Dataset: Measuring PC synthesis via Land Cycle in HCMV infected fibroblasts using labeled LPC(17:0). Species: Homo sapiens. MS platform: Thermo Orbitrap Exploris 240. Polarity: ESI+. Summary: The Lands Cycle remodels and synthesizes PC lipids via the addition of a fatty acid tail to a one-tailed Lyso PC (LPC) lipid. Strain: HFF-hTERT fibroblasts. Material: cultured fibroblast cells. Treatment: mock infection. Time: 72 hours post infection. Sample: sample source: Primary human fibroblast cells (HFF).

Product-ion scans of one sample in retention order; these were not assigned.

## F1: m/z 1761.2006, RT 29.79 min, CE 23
178.0237 <78%>
179.6825 <74%>
186.7811 <77%>
195.8855 <81%>
263.6398 <82%>
349.5142 <78%>
511.8586 <80%>
1398.3119 <87%>
1402.7048 <100%>

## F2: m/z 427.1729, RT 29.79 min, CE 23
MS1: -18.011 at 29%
61.0110 <19%>
94.9119 <20%>
331.1449 <18%>
345.9496 <18%>
427.1736 <100%>

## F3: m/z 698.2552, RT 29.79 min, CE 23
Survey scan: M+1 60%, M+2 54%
87.8932 <26%>
96.9428 <31%>
142.0151 <32%>
150.9979 <30%>
239.0951 <55%>
240.1203 <33%>
295.1032 <99%>
297.6872 <30%>
326.1803 <30%>
345.7447 <28%>
369.1220 <100%>
442.3480 <32%>
593.4394 <33%>

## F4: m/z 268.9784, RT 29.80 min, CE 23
71.9075 <79%>
72.6025 <79%>
73.5856 <82%>
108.2967 <84%>
114.6678 <87%>
141.3724 <94%>
150.0522 <82%>
165.3576 <100%>
222.8263 <85%>

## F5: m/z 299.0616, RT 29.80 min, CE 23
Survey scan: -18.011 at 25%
57.0085 <85%>
77.1015 <84%>
229.9754 <79%>
239.2338 <95%>
299.0616 <100%>

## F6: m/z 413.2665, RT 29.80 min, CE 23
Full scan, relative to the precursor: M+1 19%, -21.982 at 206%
59.0318 <19%>
96.0600 <19%>
199.0348 <14%>
254.7285 <15%>
269.9462 <18%>
399.7785 <18%>
413.2664 <100%>

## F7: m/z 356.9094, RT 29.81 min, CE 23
52.9894 <63%>
61.0903 <57%>
73.0468 <81%>
102.9521 <56%>
188.0822 <62%>
244.0356 <67%>
287.0072 <100%>
305.8687 <63%>

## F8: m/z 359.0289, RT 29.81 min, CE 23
101.0437 <89%>
117.1108 <100%>
235.8372 <100%>

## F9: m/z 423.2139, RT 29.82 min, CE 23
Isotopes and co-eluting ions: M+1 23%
56.0754 <8%>
113.9719 <6%>
145.8160 <7%>
172.0906 <6%>
208.0493 <7%>
337.2772 <7%>
409.4656 <8%>
423.2140 <100%>

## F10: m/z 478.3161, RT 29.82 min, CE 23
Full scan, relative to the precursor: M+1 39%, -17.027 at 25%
72.7728 <100%>
80.3445 <89%>
92.3242 <97%>
95.8447 <91%>
203.0704 <95%>
221.8758 <88%>
227.3498 <86%>

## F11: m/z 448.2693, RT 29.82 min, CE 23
85.0874 <91%>
132.8464 <90%>
160.1022 <100%>
335.7973 <97%>
412.7033 <93%>

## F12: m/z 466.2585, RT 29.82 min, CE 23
276.0563 <100%>
317.3004 <80%>
386.6518 <92%>
443.5121 <92%>

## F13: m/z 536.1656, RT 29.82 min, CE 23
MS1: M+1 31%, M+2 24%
59.0328 <25%>
105.1338 <27%>
110.9252 <26%>
134.8846 <26%>
157.8312 <28%>
281.0494 <27%>
286.7549 <23%>
299.0619 <100%>
316.1196 <25%>
364.3400 <22%>
415.0356 <43%>
503.1053 <36%>

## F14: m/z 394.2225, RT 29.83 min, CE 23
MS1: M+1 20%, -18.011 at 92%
90.9322 <87%>
91.0138 <96%>
104.0864 <83%>
135.9967 <84%>
138.9121 <94%>
151.1969 <99%>
185.8725 <91%>
221.8136 <92%>
233.7857 <100%>

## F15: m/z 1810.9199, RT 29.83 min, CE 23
178.8085 <76%>
216.0483 <71%>
219.2320 <92%>
219.9710 <68%>
545.0400 <100%>
800.9135 <76%>
986.9108 <90%>
1259.6801 <84%>

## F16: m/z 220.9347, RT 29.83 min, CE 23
55.1302 <17%>
58.5379 <18%>
71.1821 <17%>
75.3045 <16%>
75.9684 <17%>
76.4102 <20%>
79.7837 <18%>
80.1340 <16%>
90.9767 <100%>
102.3009 <20%>
114.1908 <19%>
215.5290 <16%>

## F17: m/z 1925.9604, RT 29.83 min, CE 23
200.0640 <82%>
214.6747 <98%>
390.3277 <77%>
395.7865 <74%>
472.7253 <94%>
613.9416 <81%>
693.7866 <80%>
703.8123 <100%>
1358.5955 <89%>

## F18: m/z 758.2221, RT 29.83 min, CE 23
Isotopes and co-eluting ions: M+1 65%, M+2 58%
149.0452 <10%>
167.0559 <13%>
221.0849 <19%>
239.0954 <21%>
281.0511 <33%>
295.1038 <11%>
299.0618 <100%>
341.0177 <10%>
355.0701 <52%>
359.0287 <47%>
415.0367 <48%>
429.0893 <68%>
503.1069 <59%>
758.2214 <9%>

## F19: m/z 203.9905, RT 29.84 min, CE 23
54.9679 <10%>
58.0689 <12%>
87.9738 <9%>
135.8924 <11%>
147.0836 <10%>
203.9905 <100%>

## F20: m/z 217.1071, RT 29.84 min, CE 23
82.0300 <21%>
84.9792 <22%>
155.0703 <48%>
212.1866 <20%>
217.1067 <100%>

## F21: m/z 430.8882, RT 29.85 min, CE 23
97.8940 <58%>
132.0482 <47%>
188.2436 <53%>
318.6869 <64%>
343.0164 <67%>
359.0297 <76%>
360.0297 <69%>
361.0260 <100%>

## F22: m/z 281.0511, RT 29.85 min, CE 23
54.4258 <53%>
55.4551 <53%>
78.8206 <54%>
102.2416 <51%>
138.8130 <52%>
151.4143 <47%>
160.8785 <44%>
274.2125 <54%>
281.0509 <100%>

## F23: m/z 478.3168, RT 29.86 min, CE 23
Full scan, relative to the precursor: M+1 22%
55.9370 <96%>
152.8430 <93%>
233.9457 <86%>
465.1615 <100%>

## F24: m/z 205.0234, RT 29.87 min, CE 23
77.0961 <10%>
88.9783 <14%>
166.8941 <9%>
205.0231 <100%>

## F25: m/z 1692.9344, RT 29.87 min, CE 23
219.4333 <78%>
222.0503 <100%>
222.9308 <86%>
235.6873 <87%>
312.9485 <79%>
323.8712 <86%>
334.7188 <91%>
359.3972 <82%>
709.8016 <95%>
1458.0452 <97%>

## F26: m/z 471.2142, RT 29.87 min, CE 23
53.8000 <21%>
54.4763 <20%>
59.8416 <22%>
64.7739 <24%>
421.5251 <22%>
443.4111 <22%>
471.2148 <100%>

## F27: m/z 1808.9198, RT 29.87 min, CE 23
165.2549 <81%>
193.9037 <83%>
211.9026 <91%>
232.4160 <93%>
426.4354 <81%>
429.7990 <83%>
500.8394 <96%>
549.8303 <98%>
569.5698 <91%>
620.0215 <86%>
624.6900 <98%>
705.5634 <100%>
810.3455 <91%>
1532.5458 <92%>

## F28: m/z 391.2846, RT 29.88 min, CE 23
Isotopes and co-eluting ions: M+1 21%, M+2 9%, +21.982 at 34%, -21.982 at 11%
134.1739 <92%>
159.0190 <100%>
161.9883 <92%>
180.9489 <84%>

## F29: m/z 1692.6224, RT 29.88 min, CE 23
196.8940 <87%>
209.0884 <84%>
225.8178 <79%>
489.2843 <95%>
795.5541 <95%>
1305.4187 <100%>

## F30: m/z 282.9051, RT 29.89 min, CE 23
58.9942 <100%>
72.0000 <100%>
116.9207 <94%>
126.1448 <92%>

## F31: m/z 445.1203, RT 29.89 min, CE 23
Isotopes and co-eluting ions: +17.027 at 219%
50.9716 <30%>
82.9217 <29%>
96.0207 <31%>
124.8860 <34%>
133.8452 <33%>
265.2141 <35%>
359.0284 <100%>
422.3563 <39%>

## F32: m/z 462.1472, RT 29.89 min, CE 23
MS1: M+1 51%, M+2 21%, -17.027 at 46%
56.4218 <75%>
62.2883 <89%>
62.6407 <71%>
92.9988 <92%>
189.7484 <100%>
213.5965 <76%>
217.8225 <74%>

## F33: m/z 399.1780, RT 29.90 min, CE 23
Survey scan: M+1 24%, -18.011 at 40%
103.0232 <2%>
113.0413 <2%>
131.0912 <2%>
187.8446 <2%>
203.8808 <2%>
399.1778 <100%>

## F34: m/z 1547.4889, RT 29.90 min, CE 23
182.8649 <78%>
199.7278 <70%>
207.0342 <86%>
226.9243 <72%>
232.6616 <74%>
305.8297 <75%>
310.8839 <77%>
324.9175 <70%>
350.0840 <100%>
354.8274 <85%>
470.0921 <80%>
533.9326 <78%>
630.0500 <77%>
1536.5210 <100%>

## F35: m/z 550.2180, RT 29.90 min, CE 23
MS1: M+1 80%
92.0367 <89%>
93.9484 <100%>
103.0929 <96%>
127.1128 <91%>
151.1940 <88%>
251.8507 <90%>
278.7422 <97%>

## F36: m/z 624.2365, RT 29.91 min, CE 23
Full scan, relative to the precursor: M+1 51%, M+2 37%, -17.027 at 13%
88.4179 <92%>
90.8171 <86%>
104.3146 <82%>
122.7667 <100%>
155.4791 <94%>
157.9440 <87%>
189.6673 <84%>
255.5856 <100%>
363.0633 <93%>
503.4866 <87%>

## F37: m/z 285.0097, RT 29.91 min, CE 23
70.9613 <59%>
77.9943 <56%>
118.9084 <57%>
140.9336 <71%>
187.1567 <59%>
202.0655 <100%>
205.8100 <56%>

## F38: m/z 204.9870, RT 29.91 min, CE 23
55.9051 <9%>
153.9847 <9%>
204.9867 <100%>

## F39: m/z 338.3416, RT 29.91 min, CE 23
57.3331 <26%>
60.7011 <23%>
68.6692 <25%>
69.3612 <24%>
190.7608 <23%>
238.8239 <23%>
254.6142 <24%>
338.3419 <100%>

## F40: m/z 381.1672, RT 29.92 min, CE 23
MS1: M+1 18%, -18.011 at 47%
53.9295 <7%>
291.6917 <7%>
378.7151 <8%>
381.1671 <100%>

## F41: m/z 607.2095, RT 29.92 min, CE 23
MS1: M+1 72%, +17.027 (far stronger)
75.0293 <80%>
95.8814 <74%>
179.0852 <86%>
216.7922 <85%>
233.0545 <78%>
246.1543 <81%>
446.4051 <100%>
523.7885 <88%>

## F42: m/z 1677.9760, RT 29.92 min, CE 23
290.4120 <83%>
466.0376 <93%>
500.0575 <88%>
559.0189 <82%>
770.4565 <85%>
808.5430 <93%>
892.1015 <100%>
957.9650 <83%>
1019.8796 <86%>
1356.4751 <96%>

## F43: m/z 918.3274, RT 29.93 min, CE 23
116.0994 <100%>
125.9341 <78%>
126.9403 <74%>
219.0490 <73%>
366.2679 <80%>
718.9215 <94%>

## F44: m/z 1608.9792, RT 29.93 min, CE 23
160.0123 <79%>
174.3515 <82%>
200.1357 <94%>
244.7128 <93%>
339.5611 <82%>
404.1867 <86%>
445.4816 <81%>
487.2728 <93%>
564.0573 <88%>
906.6534 <86%>
1058.9136 <100%>
1394.9525 <96%>

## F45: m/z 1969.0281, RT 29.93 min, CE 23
162.9258 <100%>
178.2140 <74%>
214.1187 <89%>
217.3136 <85%>
378.5202 <92%>
450.4354 <88%>
457.5590 <80%>
543.8738 <81%>
611.8364 <90%>
1646.3213 <94%>

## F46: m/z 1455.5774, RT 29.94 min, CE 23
168.6095 <76%>
293.4679 <100%>
310.0376 <81%>
542.3994 <91%>
680.1338 <95%>

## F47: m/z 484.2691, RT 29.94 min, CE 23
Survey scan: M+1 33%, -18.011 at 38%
86.8675 <44%>
101.0307 <49%>
147.0310 <44%>
193.1990 <50%>
238.1728 <56%>
328.7042 <46%>
441.7728 <49%>
484.2741 <100%>

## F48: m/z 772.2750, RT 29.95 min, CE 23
107.9669 <100%>
148.1647 <70%>
159.9626 <65%>
163.0112 <73%>
212.7908 <72%>
418.1490 <69%>
579.2932 <76%>

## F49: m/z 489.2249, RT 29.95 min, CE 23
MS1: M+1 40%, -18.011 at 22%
75.8900 <9%>
86.0369 <7%>
396.0125 <8%>
489.2256 <100%>

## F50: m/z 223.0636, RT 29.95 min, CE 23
84.0449 <14%>
85.8975 <14%>
223.0636 <100%>

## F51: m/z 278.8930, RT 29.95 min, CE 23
64.9404 <85%>
113.0410 <83%>
244.7200 <94%>
261.1059 <100%>

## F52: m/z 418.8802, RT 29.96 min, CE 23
62.2483 <85%>
72.5695 <95%>
75.6577 <89%>
79.6034 <100%>
82.1199 <91%>
121.5066 <75%>
132.7415 <86%>
160.3664 <83%>
277.3987 <94%>
378.9349 <83%>

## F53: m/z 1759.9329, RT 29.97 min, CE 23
183.4620 <74%>
251.7650 <82%>
409.2369 <100%>
931.6618 <87%>
1052.6365 <89%>

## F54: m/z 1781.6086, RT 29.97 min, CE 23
151.4483 <85%>
154.9780 <78%>
156.0142 <72%>
296.8800 <75%>
573.0600 <78%>
583.0377 <83%>
923.5562 <98%>
1155.5509 <76%>
1322.9717 <100%>

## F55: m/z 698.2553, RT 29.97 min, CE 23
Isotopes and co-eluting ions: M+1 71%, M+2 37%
83.0455 <36%>
84.9430 <31%>
157.9296 <33%>
221.0845 <75%>
239.0945 <81%>
295.1033 <100%>
299.0615 <47%>
346.9911 <31%>
353.1446 <33%>
369.1208 <78%>
400.2108 <40%>
482.9804 <34%>
545.4348 <35%>
601.4163 <45%>

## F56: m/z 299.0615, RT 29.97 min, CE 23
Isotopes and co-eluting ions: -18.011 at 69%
66.8413 <85%>
85.2175 <100%>
111.3814 <73%>
116.5561 <76%>
117.3567 <74%>
127.8258 <75%>
236.5432 <76%>
256.5484 <74%>

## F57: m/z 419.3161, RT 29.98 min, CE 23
91.1047 <78%>
105.9730 <88%>
114.8497 <100%>
144.0951 <84%>

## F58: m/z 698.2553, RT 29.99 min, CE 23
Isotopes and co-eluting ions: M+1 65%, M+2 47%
77.3752 <89%>
78.5026 <73%>
89.3536 <95%>
103.3857 <81%>
113.4606 <95%>
120.4260 <71%>
225.6849 <100%>
254.2767 <87%>
280.4945 <81%>
530.6207 <89%>
595.1472 <92%>

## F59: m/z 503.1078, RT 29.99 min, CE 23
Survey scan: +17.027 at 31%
149.0447 <34%>
281.0518 <36%>
299.0623 <100%>
415.0373 <93%>
418.0444 <31%>

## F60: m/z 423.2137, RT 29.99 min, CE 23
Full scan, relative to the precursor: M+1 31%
69.0014 <9%>
137.0638 <10%>
154.8152 <9%>
237.9429 <9%>
254.7332 <9%>
289.7190 <10%>
310.0409 <9%>
380.8107 <9%>
400.7461 <10%>
423.2144 <100%>
